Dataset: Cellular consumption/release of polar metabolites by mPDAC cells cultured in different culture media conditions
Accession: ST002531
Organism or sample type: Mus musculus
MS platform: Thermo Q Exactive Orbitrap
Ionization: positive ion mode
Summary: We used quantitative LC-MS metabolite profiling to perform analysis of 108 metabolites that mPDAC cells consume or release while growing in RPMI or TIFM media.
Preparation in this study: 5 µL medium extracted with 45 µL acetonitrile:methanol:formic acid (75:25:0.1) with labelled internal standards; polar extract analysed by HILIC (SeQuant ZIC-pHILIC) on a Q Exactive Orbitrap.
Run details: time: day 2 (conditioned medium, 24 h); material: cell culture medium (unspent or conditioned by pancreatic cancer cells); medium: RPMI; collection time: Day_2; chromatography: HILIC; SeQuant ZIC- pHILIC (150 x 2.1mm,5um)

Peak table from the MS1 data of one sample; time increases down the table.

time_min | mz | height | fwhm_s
6.18 | 75.032 | 1.6e5 | 14
6.18 | 135.121 | 1.5e5 | 18
6.18 | 246.243 | 1.5e5 | 13
6.18 | 206.259 | 1.2e5 | 8
6.18 | 221.040 | 1.2e5 | 19
6.18 | 340.667 | 1.2e5 | 11
6.18 | 270.158 | 1.2e5 | 15
6.18 | 85.212 | 1.1e5 | 12
6.18 | 143.118 | 1.1e5 | 12
6.18 | 138.049 | 1.1e5 | 8
6.18 | 167.056 | 1.0e5 | 13
6.18 | 108.151 | 1.0e5 | 18
6.18 | 359.291 | 1.0e5 | 6
6.18 | 202.108 | 1.0e5 | 13
6.18 | 341.040 | 9.9e4 | 8
6.18 | 247.167 | 9.6e4 | 30
6.18 | 437.021 | 9.5e4 | 18
6.18 | 424.364 | 8.5e4 | 31
6.18 | 211.764 | 8.2e4 | 20
6.18 | 96.145 | 7.4e4 | 16
6.18 | 85.261 | 7.3e4 | 9
6.18 | 90.042 | 7.2e4 | 14
6.18 | 81.207 | 6.9e4 | 11
6.18 | 74.246 | 6.8e4 | 9
6.18 | 72.399 | 5.5e4 | 9
6.20 | 469.438 | 4.9e5 | 17
6.20 | 354.338 | 1.7e5 | 57
6.20 | 100.112 | 1.6e5 | 23
6.20 | 753.795 | 1.6e5 | 13
6.20 | 523.457 | 1.6e5 | 11
6.20 | 250.890 | 1.2e5 | 20
6.20 | 165.625 | 1.1e5 | 18
6.20 | 667.197 | 1.0e5 | 7
6.20 | 109.809 | 9.6e4 | 18
6.20 | 648.463 | 9.4e4 | 20
6.20 | 86.420 | 9.2e4 | 8
6.20 | 213.124 | 9.2e4 | 33
6.20 | 74.228 | 8.8e4 | 12
6.20 | 114.092 | 8.8e4 | 14
6.20 | 238.200 | 8.5e4 | 21
6.20 | 98.793 | 8.4e4 | 7
6.20 | 99.431 | 8.2e4 | 13
6.20 | 82.646 | 8.1e4 | 9
6.20 | 227.562 | 8.0e4 | 20
6.20 | 73.610 | 7.4e4 | 9
6.20 | 74.223 | 7.1e4 | 16
6.20 | 85.232 | 6.8e4 | 13
6.22 | 203.103 | 3.5e5 | 18
6.22 | 220.134 | 1.4e5 | 18
6.22 | 173.117 | 1.2e5 | 16
6.22 | 383.219 | 1.1e5 | 24
6.22 | 137.119 | 1.1e5 | 13
6.22 | 586.862 | 1.1e5 | 19
6.22 | 85.204 | 9.7e4 | 9
6.22 | 222.113 | 9.2e4 | 31
6.22 | 200.129 | 8.9e4 | 21
6.22 | 98.801 | 8.9e4 | 13
6.22 | 85.189 | 7.8e4 | 11
6.22 | 86.032 | 7.6e4 | 12
6.22 | 517.422 | 7.6e4 | 15
6.22 | 97.533 | 7.2e4 | 14
6.24 | 132.119 | 4.1e5 | 18
6.24 | 152.074 | 1.9e5 | 12
6.24 | 553.815 | 1.6e5 | 6
6.24 | 342.203 | 1.4e5 | 20
6.24 | 144.150 | 1.4e5 | 12
6.24 | 208.134 | 1.1e5 | 11
6.24 | 84.064 | 1.0e5 | 24
6.24 | 303.150 | 9.3e4 | 13
6.24 | 310.239 | 9.0e4 | 30
6.24 | 119.072 | 8.9e4 | 21
6.24 | 115.618 | 8.5e4 | 17
6.24 | 195.113 | 8.5e4 | 11
6.24 | 506.438 | 7.9e4 | 17
6.24 | 85.217 | 7.4e4 | 8
6.26 | 237.137 | 4.9e5 | 15
6.26 | 164.092 | 1.9e5 | 17
6.26 | 452.396 | 1.1e5 | 13
6.26 | 217.119 | 9.3e4 | 13
6.26 | 284.198 | 8.2e4 | 11
6.26 | 189.124 | 8.0e4 | 17
6.26 | 238.156 | 7.3e4 | 15
6.26 | 74.229 | 7.0e4 | 8
6.28 | 158.082 | 1.1e5 | 15
6.28 | 352.322 | 9.7e4 | 34
6.28 | 468.391 | 7.3e4 | 12
6.30 | 148.071 | 1.4e5 | 17
6.30 | 256.176 | 9.0e4 | 12
6.30 | 125.091 | 8.4e4 | 5
6.30 | 208.108 | 6.9e4 | 15
6.30 | 151.087 | 6.4e4 | 8
6.30 | 681.482 | 5.7e4 | 11
6.30 | 74.241 | 4.5e4 | 10
6.32 | 289.119 | 3.4e5 | 21
6.32 | 216.099 | 1.1e5 | 9
6.32 | 224.125 | 9.3e4 | 14
6.32 | 403.917 | 6.1e4 | 9
6.32 | 314.181 | 4.8e4 | 6
6.32 | 76.076 | 4.7e4 | 10
6.34 | 103.956 | 5.0e4 | 13
6.34 | 405.200 | 4.7e4 | 7
6.36 | 136.043 | 1.0e5 | 17
6.38 | 82.048 | 5.2e4 | 10
6.38 | 512.417 | 5.0e4 | 10
6.38 | 108.069 | 4.7e4 | 9
6.40 | 191.104 | 1.7e5 | 24
6.40 | 107.967 | 1.1e5 | 15
6.40 | 290.123 | 6.8e4 | 10
6.42 | 148.118 | 1.2e5 | 18
6.42 | 109.124 | 8.7e4 | 17
6.42 | 302.148 | 7.5e4 | 15
6.42 | 171.138 | 6.2e4 | 10
6.42 | 117.102 | 5.0e4 | 14
6.44 | 162.106 | 1.5e5 | 19
6.44 | 215.103 | 5.1e4 | 10
6.44 | 464.043 | 5.0e4 | 6
6.46 | 241.155 | 5.7e5 | 289
6.46 | 213.154 | 2.7e5 | 13
6.46 | 150.067 | 2.2e5 | 12
6.46 | 192.945 | 7.1e4 | 12
6.46 | 753.887 | 5.7e4 | 10
6.48 | 162.077 | 5.5e5 | 17
6.48 | 176.094 | 2.5e5 | 11
6.48 | 212.107 | 1.5e5 | 11
6.48 | 246.243 | 1.1e5 | 15
6.48 | 244.119 | 9.5e4 | 19
6.48 | 120.084 | 7.4e4 | 7
6.48 | 186.161 | 6.4e4 | 7
6.50 | 132.090 | 3.0e5 | 11
6.50 | 470.441 | 2.4e5 | 18
6.50 | 332.186 | 1.8e5 | 64
6.50 | 753.793 | 1.2e5 | 5
6.50 | 208.128 | 1.1e5 | 19
6.50 | 75.100 | 6.0e4 | 8
6.52 | 166.090 | 3.6e5 | 14
6.52 | 130.051 | 1.4e5 | 8
6.54 | 335.027 | 2.4e5 | 8
6.54 | 185.129 | 2.1e5 | 31
6.54 | 482.406 | 1.7e5 | 12
6.54 | 173.137 | 1.6e5 | 33
6.54 | 522.380 | 1.3e5 | 21
6.54 | 173.116 | 1.2e5 | 27
6.54 | 102.128 | 1.1e5 | 8
6.54 | 826.717 | 1.1e5 | 8
6.54 | 81.207 | 9.6e4 | 25
6.54 | 212.150 | 7.9e4 | 19
6.56 | 424.022 | 3.1e5 | 7
6.56 | 272.136 | 2.8e5 | 13
6.56 | 638.113 | 2.7e5 | 14
6.56 | 168.139 | 2.7e5 | 107
6.56 | 159.467 | 1.8e5 | 25
6.56 | 262.145 | 1.7e5 | 42
6.56 | 469.812 | 1.4e5 | 12
6.56 | 261.044 | 1.1e5 | 10
6.56 | 106.000 | 9.7e4 | 21
6.56 | 85.261 | 9.6e4 | 8
6.56 | 108.151 | 9.2e4 | 35
6.58 | 210.080 | 2.8e5 | 24
6.58 | 221.093 | 2.5e5 | 23
6.58 | 130.087 | 2.1e5 | 21
6.58 | 753.783 | 2.0e5 | 15
6.58 | 306.182 | 1.8e5 | 52
6.58 | 303.229 | 1.7e5 | 13
6.58 | 290.270 | 1.6e5 | 79
6.58 | 188.445 | 1.4e5 | 18
6.58 | 546.308 | 1.4e5 | 11
6.58 | 227.562 | 1.3e5 | 8
6.58 | 107.608 | 1.2e5 | 14
6.58 | 638.344 | 1.2e5 | 12
6.58 | 184.731 | 1.2e5 | 30
6.58 | 197.556 | 1.2e5 | 25
6.58 | 395.816 | 1.2e5 | 11
6.58 | 144.157 | 1.2e5 | 14
6.58 | 97.534 | 1.2e5 | 25
6.58 | 117.451 | 1.1e5 | 31
6.58 | 384.581 | 1.1e5 | 8
6.58 | 87.603 | 1.1e5 | 20
6.58 | 98.002 | 1.0e5 | 18
6.58 | 237.908 | 1.0e5 | 20
6.58 | 90.458 | 9.8e4 | 13
6.58 | 75.486 | 9.1e4 | 14
6.58 | 78.099 | 8.5e4 | 26
6.60 | 176.066 | 3.6e5 | 14
6.60 | 638.103 | 3.4e5 | 19
6.60 | 232.140 | 2.7e5 | 19
6.60 | 245.196 | 2.3e5 | 10
6.60 | 295.105 | 2.2e5 | 18
6.60 | 523.459 | 1.9e5 | 19
6.60 | 444.272 | 1.7e5 | 13
6.60 | 250.889 | 1.6e5 | 19
6.60 | 119.329 | 1.6e5 | 15
6.60 | 229.200 | 1.6e5 | 14
6.60 | 216.328 | 1.5e5 | 27
6.60 | 824.701 | 1.4e5 | 10
6.60 | 221.040 | 1.4e5 | 19
6.60 | 586.863 | 1.4e5 | 18
6.60 | 216.059 | 1.3e5 | 19
6.60 | 264.962 | 1.3e5 | 19
6.60 | 168.776 | 1.3e5 | 26
6.60 | 98.825 | 1.1e5 | 8
